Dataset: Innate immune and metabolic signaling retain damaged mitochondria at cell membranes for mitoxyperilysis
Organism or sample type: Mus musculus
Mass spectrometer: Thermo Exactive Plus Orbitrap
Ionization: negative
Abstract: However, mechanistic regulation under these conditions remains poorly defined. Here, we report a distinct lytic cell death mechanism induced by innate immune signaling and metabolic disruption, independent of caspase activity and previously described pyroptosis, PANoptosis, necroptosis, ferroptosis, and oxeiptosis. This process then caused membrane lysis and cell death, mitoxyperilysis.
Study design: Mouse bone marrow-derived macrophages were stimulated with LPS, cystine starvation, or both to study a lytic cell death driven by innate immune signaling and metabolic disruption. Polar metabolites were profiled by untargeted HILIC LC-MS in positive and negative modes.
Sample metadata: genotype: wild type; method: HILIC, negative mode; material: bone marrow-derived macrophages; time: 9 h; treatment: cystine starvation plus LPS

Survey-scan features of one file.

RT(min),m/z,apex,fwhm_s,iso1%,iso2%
14.43,226.0309,7.9e4,19,-,-
14.43,815.9372,6.5e4,12,-,-
14.43,162.8676,5.7e4,50,-,-
14.43,160.8185,5.4e4,66,-,-
14.47,789.9221,8.0e5,14,81,-
14.47,290.0876,2.7e5,24,-,-
14.47,782.9141,1.6e5,9,78,-
14.47,168.9140,1.1e5,55,-,-
14.47,164.8141,1.1e5,26,-,-
14.47,162.8143,7.3e4,21,-,-
14.51,167.8346,6.8e5,26,-,-
14.51,190.0541,4.7e5,28,-,-
14.51,261.1238,2.8e5,17,-,-
14.51,162.8167,2.2e5,12,-,-
14.51,160.8197,1.9e5,16,-,-
14.51,162.7840,1.4e5,19,-,-
14.51,190.0508,1.1e5,12,-,-
14.51,160.7884,1.1e5,19,-,-
14.51,131.8661,8.8e4,16,-,-
14.51,164.7813,8.8e4,24,-,-
14.51,164.8930,8.5e4,33,-,-
14.51,326.0644,8.1e4,26,-,-
14.51,207.9337,7.3e4,19,-,-
14.51,336.1690,7.0e4,14,-,-
14.51,162.7947,6.9e4,14,-,-
14.51,838.6763,6.0e4,36,-,-
14.51,189.0339,4.0e4,31,-,-
14.55,170.8292,1.0e6,28,14,-
14.55,257.9599,9.1e5,14,-,-
14.55,259.9569,6.7e5,9,-,-
14.55,166.0177,6.2e5,17,-,-
14.55,832.9654,4.9e5,24,65,-
14.55,261.9523,3.2e5,9,-,-
14.55,166.0637,2.4e5,9,-,-
14.55,162.8612,2.4e5,17,-,-
14.55,160.8634,2.3e5,12,-,-
14.55,824.9579,2.0e5,19,-,-
14.55,127.8698,1.7e5,31,-,-
14.55,164.8594,1.3e5,19,-,-
14.55,74.9398,1.3e5,57,-,-
